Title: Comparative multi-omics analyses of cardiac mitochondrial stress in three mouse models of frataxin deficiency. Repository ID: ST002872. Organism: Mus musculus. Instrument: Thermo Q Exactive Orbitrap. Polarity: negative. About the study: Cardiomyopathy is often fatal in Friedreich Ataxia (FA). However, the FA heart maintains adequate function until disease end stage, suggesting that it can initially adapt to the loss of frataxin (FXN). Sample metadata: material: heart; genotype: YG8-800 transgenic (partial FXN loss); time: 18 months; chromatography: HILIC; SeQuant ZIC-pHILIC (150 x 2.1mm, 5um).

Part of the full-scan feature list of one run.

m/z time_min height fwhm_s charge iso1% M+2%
270.925 14.66 5.7e5 13 - - -
442.017 14.68 3.9e5 20 1 12 4
109.004 14.75 1.6e6 60 - - -
155.002 14.75 8.0e5 13 - - -
194.906 14.75 7.3e5 51 - - -
138.971 14.79 3.6e5 12 - - -
174.947 14.79 3.5e5 16 - - -
89.024 15.01 2.2e6 5 - - -
191.020 15.03 4.0e7 25 1 7 1
89.024 15.06 2.3e6 12 - - -
87.009 15.06 5.8e5 9 1 4 -
372.971 15.06 3.4e5 19 1 13 -
111.009 15.08 1.3e6 28 1 7 -
155.002 15.08 8.4e5 61 - - -
294.993 15.08 6.5e5 19 1 5 4
173.009 15.10 3.6e6 12 1 7 1
129.019 15.10 1.6e6 16 1 6 1
338.989 15.12 4.6e5 33 1 8 3
89.024 15.32 2.2e6 12 - - -
89.024 15.36 2.2e6 17 - - -
145.098 15.39 3.4e6 16 1 7 -
88.004 15.39 8.5e5 12 - - -
89.024 15.61 2.2e6 9 - - -
116.983 15.68 5.2e5 31 1 4 -
109.004 15.76 1.5e6 125 - - -
116.072 15.76 3.6e5 182 - - -
255.107 15.81 3.7e5 19 1 8 -
173.104 15.83 2.7e6 19 1 7 -
88.004 15.83 8.2e5 20 - - -
172.958 15.87 3.5e5 164 - - -
89.024 15.94 2.1e6 7 - - -
155.002 16.03 8.2e5 13 - - -
155.002 16.12 8.3e5 20 - - -
88.004 16.12 8.0e5 35 - - -
88.004 16.59 8.1e5 11 - - -
272.883 16.59 6.8e5 43 - - -
89.024 16.68 2.1e6 7 - - -
88.004 16.68 8.0e5 5 - - -
155.002 16.68 8.0e5 7 - - -
75.009 16.68 7.4e5 5 - - -
194.906 16.77 4.1e6 75 - - -
195.906 16.77 6.9e5 75 - - -
116.929 16.79 2.1e6 87 - - -
89.024 16.79 2.0e6 5 - - -
155.002 16.82 8.1e5 20 - - -
134.895 16.82 3.7e5 64 - - -
151.015 16.86 7.7e5 60 - - -
88.004 17.00 8.3e5 27 - - -
149.994 17.02 2.2e6 66 - - -
89.024 17.15 2.0e6 8 - - -
89.024 17.35 2.0e6 9 - - -
88.004 17.35 7.8e5 27 - - -
155.002 17.55 7.6e5 5 - - -
124.040 17.64 3.8e5 356 - - -
109.004 17.67 1.0e6 7 - - -
88.004 17.67 7.6e5 7 - - -
149.994 17.82 2.1e6 18 - - -
109.004 17.82 1.1e6 18 - - -
155.002 17.85 8.0e5 16 - - -
151.015 17.85 7.0e5 18 - - -
179.014 17.89 1.2e6 153 - - -
99.006 17.91 3.5e5 127 - - -
146.966 17.94 3.1e5 67 - - -
141.017 17.98 5.7e6 91 - - -
177.040 17.98 4.9e6 296 - - -
89.024 17.98 2.1e6 9 - - -
221.025 17.98 1.5e6 157 1 7 -
83.025 18.10 8.7e5 8 - - -
92.011 18.23 3.1e5 19 - - -
122.036 18.33 3.3e5 23 - - -
146.966 18.55 1.5e6 19 - - -
221.025 18.55 1.2e6 15 1 6 -
155.002 18.55 5.4e5 28 - - -
179.014 18.55 5.4e5 15 1 4 -
96.970 18.55 5.2e5 30 - - -
83.025 18.64 5.8e6 5 - - -
98.025 18.64 5.4e6 4 - - -
92.011 18.64 9.5e5 9 - - -
106.041 18.66 3.9e6 6 - - -
75.009 18.66 3.3e6 6 - - -
133.014 18.73 1.6e6 23 1 4 -
83.025 18.81 7.4e6 5 - - -
117.019 18.81 2.4e6 31 - - -
103.004 18.81 1.2e6 30 - - -
115.004 18.81 3.6e5 33 - - -
98.025 18.83 9.0e6 11 - - -
234.976 18.83 3.1e5 19 - - -
103.999 18.90 3.1e5 25 - - -
88.988 18.94 3.6e5 26 - - -
118.015 18.96 4.1e5 33 - - -
106.041 19.00 1.0e7 7 - - -
98.025 19.00 1.0e7 12 1 5 -
75.009 19.00 3.8e6 25 1 2 -
114.020 19.00 3.4e6 24 1 5 -
85.004 19.00 2.0e6 24 - - -
100.004 19.00 1.7e6 24 - - -
116.035 19.00 1.6e6 24 1 5 -
102.020 19.00 1.4e6 24 - - -
112.004 19.00 1.4e6 33 - - -
72.993 19.00 1.2e6 33 - - -
126.020 19.00 1.1e6 24 - - -
109.004 19.00 1.0e6 24 - - -
115.015 19.00 8.3e5 24 - - -
139.015 19.00 7.7e5 24 - - -
132.030 19.00 7.4e5 33 - - -
130.014 19.00 7.4e5 31 - - -
91.004 19.00 7.4e5 24 - - -
144.030 19.00 6.4e5 24 - - -
140.035 19.00 4.1e5 15 - - -
151.015 19.00 4.0e5 24 - - -
165.030 19.00 3.6e5 15 - - -
183.041 19.00 3.5e5 24 - - -
157.025 19.00 3.3e5 24 - - -
156.030 19.00 3.1e5 33 - - -
141.030 19.02 1.6e6 24 - - -
128.035 19.02 1.5e6 24 1 7 -
120.020 19.02 1.2e6 15 - - -
76.988 19.02 1.2e6 21 - - -
153.030 19.02 1.1e6 24 1 6 -
135.020 19.02 1.0e6 15 - - -
87.009 19.02 7.3e5 24 - - -
127.015 19.02 7.1e5 24 - - -
94.005 19.02 6.3e5 24 - - -
171.041 19.02 4.3e5 25 - - -
97.004 19.02 4.3e5 24 - - -
142.026 19.02 4.2e5 25 - - -
166.026 19.02 4.0e5 24 - - -
112.999 19.02 4.0e5 24 - - -
107.025 19.04 5.0e6 15 1 6 -
111.020 19.04 3.4e6 24 - - -
137.036 19.04 2.8e6 24 1 7 4
123.020 19.04 1.8e6 24 - - -
119.025 19.04 1.4e6 14 1 5 14
169.062 19.04 1.3e6 15 - - -
167.046 19.04 7.7e5 15 - - -
104.025 19.04 7.7e5 15 - - -
156.041 19.04 5.2e5 24 - - -
121.004 19.04 3.2e5 24 - - -
99.020 19.06 2.1e6 24 - - -
96.009 19.06 1.9e6 24 1 5 -
93.009 19.06 1.2e6 16 - - -
87.020 19.06 4.0e5 16 - - -
117.031 19.06 3.6e5 24 - - -
73.017 19.08 2.3e6 22 - - -
84.009 19.08 2.2e6 24 - - -
74.025 19.08 9.6e5 24 - - -
88.004 19.08 8.9e5 24 - - -
89.996 19.08 5.6e5 24 - - -
147.031 19.08 3.2e5 15 - - -
108.020 19.10 2.8e6 15 1 4 29
126.031 19.10 1.1e6 15 - - -
168.041 19.10 7.6e5 24 - - -
180.041 19.10 6.7e5 15 - - -
99.009 19.10 5.8e5 15 - - -
137.047 19.10 5.8e5 15 - - -
112.052 19.10 5.7e5 12 - - -
170.057 19.10 5.3e5 15 - - -
100.040 19.10 5.3e5 15 - - -
90.020 19.10 4.7e5 24 - - -
154.026 19.10 4.2e5 24 - - -
72.009 19.10 3.6e5 24 - - -
131.046 19.10 3.3e5 15 - - -
83.025 19.12 1.3e7 9 1 3 -
109.041 19.12 9.9e6 12 - - -
136.052 19.12 4.5e6 12 1 6 -
122.036 19.12 4.4e6 15 1 6 7
125.036 19.12 4.3e6 15 1 5 3
97.041 19.12 3.9e6 15 1 5 -
134.036 19.12 3.7e6 12 1 7 4
113.036 19.12 3.5e6 15 - - -
148.052 19.12 3.2e6 12 1 7 -
121.041 19.12 2.5e6 14 - - -
91.030 19.12 2.4e6 12 1 8 4
124.052 19.12 2.4e6 12 - - -
92.025 19.12 2.4e6 15 1 4 16
95.025 19.12 2.3e6 15 1 5 -
152.046 19.12 2.2e6 15 1 7 5
86.025 19.12 2.1e6 15 - - -
138.031 19.12 1.8e6 24 - - -
139.051 19.12 1.7e6 14 - - -
140.046 19.12 1.7e6 12 - - -
164.046 19.12 1.7e6 12 1 7 -
82.030 19.12 1.6e6 15 - - -
127.051 19.12 1.5e6 12 1 6 10
150.031 19.12 1.4e6 15 1 7 8
155.046 19.12 1.4e6 24 - - -
110.036 19.12 1.3e6 15 - - -
166.062 19.12 1.3e6 12 - - -
178.062 19.12 1.3e6 12 1 9 -
118.041 19.12 1.1e6 11 - - -
154.062 19.12 1.1e6 12 - - -
149.047 19.12 1.0e6 12 - - -
112.040 19.12 1.0e6 16 - - -
129.031 19.12 9.9e5 24 - - -
161.047 19.12 9.8e5 12 - - -
146.036 19.12 9.6e5 12 1 9 -
115.051 19.12 9.5e5 15 - - -
151.051 19.12 8.9e5 14 - - -
179.057 19.12 8.8e5 12 - - -
116.025 19.12 8.7e5 12 - - -
